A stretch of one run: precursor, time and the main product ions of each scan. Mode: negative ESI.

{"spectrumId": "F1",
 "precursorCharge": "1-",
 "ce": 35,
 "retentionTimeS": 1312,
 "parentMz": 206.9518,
 "peak_mz": [66.0188, 74.9927, 81.0446, 82.0399, 99.8650, 126.9040, 132.9833, 140.9645, 148.0502, 148.9608, 166.0611, 168.9602, 188.9411, 206.9520],
 "i": [1, 2, 1, 1, 1, 1, 8, 1, 1, 1, 1, 1, 1, 100]}

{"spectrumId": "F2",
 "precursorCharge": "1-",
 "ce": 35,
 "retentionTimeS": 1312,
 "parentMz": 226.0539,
 "peak_mz": [57.0334, 61.9871, 63.9614, 74.9926, 92.0495, 93.0334, 94.9920, 132.0559, 141.0006, 145.0509, 156.0116, 157.0508, 172.0515, 199.0621, 208.9409, 222.1435, 222.1547, 226.0539],
 "i": [87, 3, 3, 7, 8, 7, 4, 3, 32, 3, 100, 3, 3, 8, 9, 6, 3, 63]}

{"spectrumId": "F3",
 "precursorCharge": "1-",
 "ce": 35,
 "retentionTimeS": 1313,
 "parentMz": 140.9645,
 "peak_mz": [63.9613, 74.9926, 75.9934, 99.0551, 114.0088],
 "i": [6, 100, 2, 4, 3]}

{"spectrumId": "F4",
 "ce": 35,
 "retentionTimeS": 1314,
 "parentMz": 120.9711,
 "peak_mz": [94.9918, 120.9712],
 "i": [100, 29]}

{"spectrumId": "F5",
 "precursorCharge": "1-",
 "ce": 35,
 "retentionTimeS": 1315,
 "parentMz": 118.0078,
 "peak_mz": [50.0024, 64.0180, 65.0133, 65.9973, 67.0289, 73.0283, 77.0133, 91.0118, 91.0289, 94.9918, 100.9246, 118.0079],
 "i": [6, 25, 20, 3, 4, 2, 10, 2, 19, 100, 6, 2]}

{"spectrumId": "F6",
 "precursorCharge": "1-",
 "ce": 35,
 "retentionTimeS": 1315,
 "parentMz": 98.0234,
 "peak_mz": [58.9356, 66.0085, 70.0284, 73.9236, 80.0130, 80.0241, 86.8800, 89.0163, 98.0235],
 "i": [1, 3, 2, 1, 2, 3, 1, 1, 100]}

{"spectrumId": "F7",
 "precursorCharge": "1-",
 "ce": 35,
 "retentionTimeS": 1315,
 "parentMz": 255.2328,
 "peak_mz": [74.9925, 76.9901, 106.0399, 146.1940, 148.9608, 172.9760, 174.9407, 188.9536, 214.9334, 215.9437, 227.0099, 228.0887, 228.9331, 236.9083, 236.9205, 241.9225, 242.9218, 255.2329],
 "i": [2, 1, 1, 1, 3, 2, 1, 1, 1, 1, 1, 2, 1, 1, 1, 2, 1, 100]}

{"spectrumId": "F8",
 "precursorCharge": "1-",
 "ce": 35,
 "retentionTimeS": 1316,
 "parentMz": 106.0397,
 "peak_mz": [64.0181, 65.0133, 65.9973, 79.0289, 102.9220, 106.0399],
 "i": [11, 15, 1, 1, 1, 100]}

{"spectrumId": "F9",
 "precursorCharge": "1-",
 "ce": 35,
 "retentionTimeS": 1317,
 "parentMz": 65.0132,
 "peak_mz": [64.0054, 65.0133],
 "i": [2, 100]}

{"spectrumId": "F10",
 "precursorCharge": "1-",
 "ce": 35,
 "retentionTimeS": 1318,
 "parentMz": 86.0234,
 "peak_mz": [50.6697, 59.3118, 61.7432, 67.5226, 67.5383, 68.0129, 72.3386, 73.2249, 73.5203, 73.5983, 75.4413, 80.4608, 86.0235],
 "i": [3, 2, 2, 2, 2, 5, 2, 2, 3, 3, 2, 3, 100]}

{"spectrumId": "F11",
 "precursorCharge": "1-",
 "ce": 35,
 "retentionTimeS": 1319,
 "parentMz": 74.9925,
 "peak_mz": [59.9660, 74.9925],
 "i": [1, 100]}

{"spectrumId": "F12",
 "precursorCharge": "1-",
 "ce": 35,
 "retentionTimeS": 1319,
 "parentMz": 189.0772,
 "peak_mz": [65.0132, 65.9973, 74.9925, 81.0444, 82.0398, 90.9700, 106.0398, 107.0237, 120.0555, 130.0397, 132.9831, 147.0665, 148.0506, 148.9609, 149.9613, 162.0664, 174.9404, 189.0775],
 "i": [8, 5, 21, 4, 5, 5, 12, 4, 6, 3, 8, 10, 10, 100, 5, 10, 9, 12]}

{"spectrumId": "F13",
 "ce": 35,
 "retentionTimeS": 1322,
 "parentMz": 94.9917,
 "peak_mz": [58.9707, 68.0129, 76.9688, 94.9918],
 "i": [3, 1, 27, 100]}

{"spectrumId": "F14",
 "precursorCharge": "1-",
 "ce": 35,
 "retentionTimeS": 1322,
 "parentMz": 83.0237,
 "peak_mz": [56.0004, 65.0133, 68.0004, 83.0238],
 "i": [1, 2, 1, 100]}

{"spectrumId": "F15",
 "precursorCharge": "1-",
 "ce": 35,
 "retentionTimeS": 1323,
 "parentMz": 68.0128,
 "peak_mz": [50.0024, 65.9973, 68.0129],
 "i": [38, 3, 100]}

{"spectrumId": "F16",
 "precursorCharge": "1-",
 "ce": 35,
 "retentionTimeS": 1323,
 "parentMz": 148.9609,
 "peak_mz": [65.0132, 65.9974, 67.0289, 74.9926, 75.9933, 81.0445, 82.0397, 106.0399, 107.0237, 121.0508, 122.0238, 122.0348, 148.9609],
 "i": [2, 2, 1, 61, 2, 2, 1, 11, 1, 2, 1, 3, 100]}

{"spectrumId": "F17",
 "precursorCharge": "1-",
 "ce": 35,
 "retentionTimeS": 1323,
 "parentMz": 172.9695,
 "peak_mz": [65.0132, 67.0288, 74.9925, 90.9701, 91.0289, 94.9793, 106.0397, 119.0240, 132.0556, 132.9832, 146.0350, 146.0712, 154.9588],
 "i": [6, 2, 21, 9, 4, 3, 2, 5, 8, 42, 7, 2, 100]}

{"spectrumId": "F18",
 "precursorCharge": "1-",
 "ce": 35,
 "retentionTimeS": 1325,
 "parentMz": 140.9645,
 "peak_mz": [63.9613, 74.9926, 99.0552, 114.0085],
 "i": [6, 100, 5, 4]}

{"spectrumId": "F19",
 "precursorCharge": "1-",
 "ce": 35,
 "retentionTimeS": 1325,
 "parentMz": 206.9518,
 "peak_mz": [74.9925, 82.0398, 122.0345, 126.9039, 132.9833, 138.0661, 140.9644, 155.8930, 165.8234, 206.9518],
 "i": [3, 1, 1, 1, 7, 1, 1, 1, 1, 100]}

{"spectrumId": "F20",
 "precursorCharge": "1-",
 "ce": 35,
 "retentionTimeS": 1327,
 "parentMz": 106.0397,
 "peak_mz": [64.0180, 65.0133, 79.0289, 106.0399],
 "i": [10, 15, 1, 100]}

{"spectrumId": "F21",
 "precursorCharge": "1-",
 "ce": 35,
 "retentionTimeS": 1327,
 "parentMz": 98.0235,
 "peak_mz": [66.0086, 70.0286, 76.9440, 80.0129, 80.0241, 83.9570, 91.0464, 98.0236],
 "i": [3, 3, 1, 3, 4, 2, 1, 100]}

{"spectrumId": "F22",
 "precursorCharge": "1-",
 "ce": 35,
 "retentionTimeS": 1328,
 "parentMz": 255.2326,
 "peak_mz": [64.9746, 74.9926, 76.9901, 94.9919, 132.0552, 137.1338, 148.9610, 172.9760, 186.0782, 201.0768, 214.9339, 227.0149, 228.0885, 228.9337, 236.9082, 241.9109, 241.9229, 255.2331],
 "i": [1, 2, 1, 1, 1, 1, 3, 2, 1, 1, 1, 1, 1, 1, 2, 1, 1, 100]}

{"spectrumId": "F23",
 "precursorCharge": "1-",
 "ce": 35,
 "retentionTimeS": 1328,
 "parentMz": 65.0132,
 "peak_mz": [64.0055, 65.0133],
 "i": [2, 100]}

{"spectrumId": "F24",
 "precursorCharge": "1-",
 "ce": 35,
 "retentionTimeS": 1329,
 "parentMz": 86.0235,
 "peak_mz": [68.0129, 76.9352, 86.0235],
 "i": [3, 3, 100]}

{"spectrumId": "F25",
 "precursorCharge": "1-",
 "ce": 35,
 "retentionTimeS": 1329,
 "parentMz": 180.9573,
 "peak_mz": [74.9926, 75.9933, 82.0399, 140.9646, 154.0399, 158.9755, 180.9572],
 "i": [100, 2, 3, 42, 3, 13, 4]}

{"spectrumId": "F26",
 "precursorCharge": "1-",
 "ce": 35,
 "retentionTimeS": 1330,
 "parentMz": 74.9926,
 "peak_mz": [59.9661, 74.9926],
 "i": [1, 100]}

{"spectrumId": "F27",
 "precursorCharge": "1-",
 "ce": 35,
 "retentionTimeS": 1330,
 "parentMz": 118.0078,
 "peak_mz": [50.0023, 54.9498, 64.0180, 65.0133, 65.9973, 67.0289, 77.0132, 91.0118, 91.0289, 92.0129, 94.9918, 100.9248, 118.0077],
 "i": [5, 2, 24, 21, 3, 4, 16, 3, 23, 2, 100, 5, 4]}

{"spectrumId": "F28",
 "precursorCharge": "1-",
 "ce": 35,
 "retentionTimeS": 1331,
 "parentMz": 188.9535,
 "peak_mz": [65.0133, 65.9972, 74.9926, 81.0445, 82.0398, 90.9702, 106.0399, 107.0238, 109.0395, 120.0556, 121.0395, 132.9831, 147.0665, 148.0506, 148.9609, 162.0664, 174.9403, 188.9538],
 "i": [7, 5, 18, 3, 3, 5, 10, 3, 3, 4, 3, 7, 9, 9, 100, 9, 11, 10]}

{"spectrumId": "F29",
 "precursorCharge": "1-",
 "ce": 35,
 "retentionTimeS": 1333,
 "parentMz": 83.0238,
 "peak_mz": [65.0133, 68.0005, 83.0238],
 "i": [2, 1, 100]}

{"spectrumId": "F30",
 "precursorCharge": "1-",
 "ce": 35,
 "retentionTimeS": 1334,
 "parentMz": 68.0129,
 "peak_mz": [50.0024, 65.9973, 68.0130],
 "i": [39, 3, 100]}

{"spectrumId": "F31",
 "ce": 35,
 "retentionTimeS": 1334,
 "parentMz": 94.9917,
 "peak_mz": [58.9707, 68.0129, 76.9688, 94.9918],
 "i": [3, 1, 27, 100]}

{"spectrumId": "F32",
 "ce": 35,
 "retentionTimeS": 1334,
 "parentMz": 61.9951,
 "peak_mz": [60.9919, 61.9872, 61.9952],
 "i": [1, 100, 46]}

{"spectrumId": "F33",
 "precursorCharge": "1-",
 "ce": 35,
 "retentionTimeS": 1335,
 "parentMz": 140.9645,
 "peak_mz": [63.9612, 74.9926, 75.9932, 99.0551, 114.0086],
 "i": [5, 100, 2, 4, 2]}

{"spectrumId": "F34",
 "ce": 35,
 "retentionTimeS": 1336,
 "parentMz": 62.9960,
 "peak_mz": [62.9961],
 "i": [100]}

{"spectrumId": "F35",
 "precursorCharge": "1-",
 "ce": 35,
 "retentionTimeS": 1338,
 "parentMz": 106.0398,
 "peak_mz": [64.0180, 65.0133, 65.9972, 79.0289, 106.0398],
 "i": [12, 15, 1, 1, 100]}

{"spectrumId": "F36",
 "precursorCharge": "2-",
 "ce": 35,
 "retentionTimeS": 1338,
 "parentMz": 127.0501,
 "peak_mz": [55.5505, 58.0286, 59.9663, 64.1140, 65.8688, 70.5965, 73.7136, 73.7185, 84.3530, 85.0283, 85.0395, 86.0236, 88.3860, 102.5398, 127.0504, 142.6750, 144.2877, 217.5266],
 "i": [10, 19, 10, 9, 10, 11, 11, 10, 11, 13, 100, 14, 10, 11, 32, 9, 9, 66]}

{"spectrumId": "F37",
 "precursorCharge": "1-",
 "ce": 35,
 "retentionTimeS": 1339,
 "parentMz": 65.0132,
 "peak_mz": [64.0054, 65.0133],
 "i": [2, 100]}

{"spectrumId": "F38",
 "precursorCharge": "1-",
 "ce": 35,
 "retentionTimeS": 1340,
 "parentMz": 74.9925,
 "peak_mz": [59.9661, 72.9919, 74.9926],
 "i": [1, 1, 100]}

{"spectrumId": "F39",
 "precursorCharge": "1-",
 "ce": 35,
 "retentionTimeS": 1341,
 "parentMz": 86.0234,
 "peak_mz": [59.0126, 65.9520, 68.0131, 73.9657, 86.0235],
 "i": [3, 2, 2, 2, 100]}

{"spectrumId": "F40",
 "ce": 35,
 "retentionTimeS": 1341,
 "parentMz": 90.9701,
 "peak_mz": [50.0024, 56.8992, 59.9661, 64.0056, 64.0180, 64.8981, 64.9305, 64.9380, 64.9408, 65.0133, 74.9895, 76.9209, 81.9696, 90.9701],
 "i": [18, 1, 1, 1, 4, 1, 1, 1, 1, 3, 11, 1, 1, 100]}

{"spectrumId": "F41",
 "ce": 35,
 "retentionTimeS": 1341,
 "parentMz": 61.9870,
 "peak_mz": [60.9919, 61.9871, 61.9952],
 "i": [1, 100, 47]}

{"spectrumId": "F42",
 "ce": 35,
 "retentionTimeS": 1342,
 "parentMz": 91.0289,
 "peak_mz": [50.0024, 59.9661, 64.0055, 64.0180, 65.0133, 74.9896, 86.0406, 91.0289],
 "i": [22, 1, 2, 5, 2, 17, 1, 100]}

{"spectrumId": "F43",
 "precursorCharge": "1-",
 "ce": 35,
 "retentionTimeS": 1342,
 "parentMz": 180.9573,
 "peak_mz": [74.9926, 75.9934, 82.0398, 140.9645, 154.0401, 158.9753, 180.9574],
 "i": [100, 2, 5, 47, 5, 16, 4]}

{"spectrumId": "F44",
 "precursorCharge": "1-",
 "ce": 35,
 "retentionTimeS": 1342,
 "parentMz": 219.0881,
 "peak_mz": [65.0674, 65.9973, 66.0277, 74.9926, 82.0399, 97.9244, 106.0401, 110.0229, 152.9539, 152.9825, 160.0511, 164.7951, 174.0676, 192.0770, 219.0885],
 "i": [41, 42, 36, 100, 49, 38, 39, 42, 62, 44, 70, 42, 39, 53, 95]}

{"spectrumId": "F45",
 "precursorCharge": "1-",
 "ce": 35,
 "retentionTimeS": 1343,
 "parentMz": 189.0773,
 "peak_mz": [65.0133, 65.9974, 74.9926, 82.0398, 90.9702, 105.0446, 106.0398, 107.0239, 120.0556, 121.0396, 132.9831, 147.0668, 148.0507, 148.9609, 149.9617, 162.0665, 174.9403, 189.0774],
 "i": [7, 6, 20, 6, 6, 5, 11, 6, 7, 6, 7, 14, 13, 100, 6, 11, 12, 16]}

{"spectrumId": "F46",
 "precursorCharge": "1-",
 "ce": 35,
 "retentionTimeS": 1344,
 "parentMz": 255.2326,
 "peak_mz": [74.9926, 82.0399, 92.0243, 106.0399, 148.9610, 172.9761, 188.9539, 192.9508, 198.9561, 214.9333, 215.9443, 232.9443, 236.9077, 236.9205, 241.9105, 241.9225, 242.9213, 255.2330],
 "i": [2, 1, 1, 1, 3, 1, 1, 1, 1, 2, 1, 1, 2, 1, 1, 1, 1, 100]}

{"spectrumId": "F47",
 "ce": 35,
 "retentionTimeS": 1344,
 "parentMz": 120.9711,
 "peak_mz": [93.0333, 94.0286, 94.9918, 120.9712],
 "i": [2, 2, 100, 30]}

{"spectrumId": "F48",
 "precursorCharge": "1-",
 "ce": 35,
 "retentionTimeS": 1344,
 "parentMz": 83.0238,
 "peak_mz": [65.0133, 65.9974, 68.0004, 83.0239],
 "i": [2, 1, 1, 100]}

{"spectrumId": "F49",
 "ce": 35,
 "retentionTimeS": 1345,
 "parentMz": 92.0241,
 "peak_mz": [50.0024, 65.0133, 92.0242],
 "i": [8, 100, 65]}

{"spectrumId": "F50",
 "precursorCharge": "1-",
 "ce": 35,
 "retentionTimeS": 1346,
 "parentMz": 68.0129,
 "peak_mz": [50.0024, 65.9973, 68.0130],
 "i": [35, 3, 100]}

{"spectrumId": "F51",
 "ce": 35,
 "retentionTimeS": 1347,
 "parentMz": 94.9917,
 "peak_mz": [58.9707, 68.0129, 76.9688, 94.9918],
 "i": [3, 1, 28, 100]}

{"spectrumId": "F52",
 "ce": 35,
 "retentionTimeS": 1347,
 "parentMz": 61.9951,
 "peak_mz": [60.9919, 61.9872, 61.9952],
 "i": [1, 100, 46]}

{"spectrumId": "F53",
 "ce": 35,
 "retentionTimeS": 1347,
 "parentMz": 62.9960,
 "peak_mz": [62.9961],
 "i": [100]}

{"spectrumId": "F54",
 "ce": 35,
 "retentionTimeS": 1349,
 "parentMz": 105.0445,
 "peak_mz": [64.0181, 65.0133, 65.0454, 78.0337, 82.1051, 90.9701, 102.0722, 102.8668, 102.9222, 105.0446],
 "i": [27, 8, 1, 3, 1, 1, 1, 1, 1, 100]}

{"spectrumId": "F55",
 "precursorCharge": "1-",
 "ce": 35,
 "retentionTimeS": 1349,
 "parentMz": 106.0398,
 "peak_mz": [54.9079, 62.0497, 64.0180, 65.0133, 65.9972, 79.0289, 106.0399],
 "i": [1, 1, 11, 16, 1, 1, 100]}

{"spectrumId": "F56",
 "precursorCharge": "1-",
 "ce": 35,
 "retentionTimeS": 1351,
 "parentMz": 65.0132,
 "peak_mz": [64.0055, 65.0133],
 "i": [2, 100]}

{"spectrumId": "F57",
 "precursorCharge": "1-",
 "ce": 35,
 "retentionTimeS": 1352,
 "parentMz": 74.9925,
 "peak_mz": [74.9926],
 "i": [100]}

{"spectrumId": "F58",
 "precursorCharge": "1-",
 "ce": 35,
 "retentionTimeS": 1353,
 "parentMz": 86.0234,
 "peak_mz": [60.0047, 60.0128, 86.0235],
 "i": [2, 3, 100]}

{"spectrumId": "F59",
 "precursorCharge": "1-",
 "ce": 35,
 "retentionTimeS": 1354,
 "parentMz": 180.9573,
 "peak_mz": [74.9926, 75.9934, 82.0399, 140.9645, 154.0404, 158.9753, 180.9574],
 "i": [100, 2, 4, 44, 3, 16, 3]}

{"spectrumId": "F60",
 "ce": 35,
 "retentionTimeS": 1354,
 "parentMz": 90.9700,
 "peak_mz": [50.0024, 55.9880, 59.9167, 59.9661, 62.9559, 64.0181, 65.0132, 74.9896, 88.0034, 90.9701],
 "i": [17, 1, 1, 1, 1, 3, 1, 11, 1, 100]}

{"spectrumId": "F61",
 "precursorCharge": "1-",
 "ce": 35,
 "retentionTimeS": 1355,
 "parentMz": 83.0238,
 "peak_mz": [65.0133, 65.9973, 68.0004, 83.0238],
 "i": [2, 1, 1, 100]}

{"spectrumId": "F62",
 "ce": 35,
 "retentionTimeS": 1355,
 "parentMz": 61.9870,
 "peak_mz": [60.9919, 61.9872, 61.9952],
 "i": [1, 100, 47]}

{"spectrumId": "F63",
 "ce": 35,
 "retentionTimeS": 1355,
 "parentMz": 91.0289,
 "peak_mz": [50.0024, 64.0181, 65.0134, 74.9896, 91.0290],
 "i": [22, 4, 2, 14, 100]}

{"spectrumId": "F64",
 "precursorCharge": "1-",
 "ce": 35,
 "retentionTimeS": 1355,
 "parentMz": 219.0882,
 "peak_mz": [65.0699, 74.9927, 82.0398, 94.9918, 111.8586, 136.0503, 150.9586, 160.0511, 219.0888],
 "i": [48, 81, 94, 58, 54, 47, 49, 58, 100]}

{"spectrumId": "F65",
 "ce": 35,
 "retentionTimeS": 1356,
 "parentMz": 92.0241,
 "peak_mz": [50.0024, 65.0133, 92.0242],
 "i": [8, 100, 67]}

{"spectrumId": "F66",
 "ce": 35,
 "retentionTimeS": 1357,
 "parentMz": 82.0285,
 "peak_mz": [55.0177, 64.0181, 65.9973, 66.0086, 82.0286],
 "i": [2, 5, 10, 4, 100]}

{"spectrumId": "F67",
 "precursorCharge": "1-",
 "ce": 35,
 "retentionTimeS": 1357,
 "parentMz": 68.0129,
 "peak_mz": [50.0024, 65.9973, 68.0130],
 "i": [38, 3, 100]}

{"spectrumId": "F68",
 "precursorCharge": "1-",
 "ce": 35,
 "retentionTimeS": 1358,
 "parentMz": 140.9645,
 "peak_mz": [63.9612, 74.9926, 75.9933, 99.0189, 99.0551, 114.0087, 140.9647],
 "i": [5, 100, 2, 2, 4, 3, 2]}

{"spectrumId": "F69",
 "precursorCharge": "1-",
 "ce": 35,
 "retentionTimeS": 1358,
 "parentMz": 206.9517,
 "peak_mz": [65.9972, 74.9926, 82.0398, 106.0399, 124.0503, 126.9039, 132.9833, 140.9647, 148.0509, 168.9598, 206.9519],
 "i": [1, 2, 1, 1, 1, 1, 7, 1, 1, 1, 100]}

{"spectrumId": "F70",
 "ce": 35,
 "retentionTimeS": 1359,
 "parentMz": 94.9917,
 "peak_mz": [58.9707, 68.0130, 76.9688, 94.9918],
 "i": [3, 1, 24, 100]}

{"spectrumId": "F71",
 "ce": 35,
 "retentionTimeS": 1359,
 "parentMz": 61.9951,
 "peak_mz": [60.9919, 61.9871, 61.9952],
 "i": [1, 100, 48]}

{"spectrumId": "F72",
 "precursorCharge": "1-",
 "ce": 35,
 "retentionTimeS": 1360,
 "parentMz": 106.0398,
 "peak_mz": [64.0180, 65.0133, 65.9970, 79.0289, 106.0399],
 "i": [11, 16, 1, 1, 100]}

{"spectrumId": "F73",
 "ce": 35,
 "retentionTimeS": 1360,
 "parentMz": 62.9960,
 "peak_mz": [62.9961],
 "i": [100]}

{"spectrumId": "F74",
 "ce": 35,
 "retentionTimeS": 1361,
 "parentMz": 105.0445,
 "peak_mz": [64.0181, 65.0133, 78.0336, 102.9222, 105.0446],
 "i": [28, 6, 3, 1, 100]}

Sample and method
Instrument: Q Exactive
Material: standard mix of compounds in water
Run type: standard
Method: HILIC negative mode DDA
This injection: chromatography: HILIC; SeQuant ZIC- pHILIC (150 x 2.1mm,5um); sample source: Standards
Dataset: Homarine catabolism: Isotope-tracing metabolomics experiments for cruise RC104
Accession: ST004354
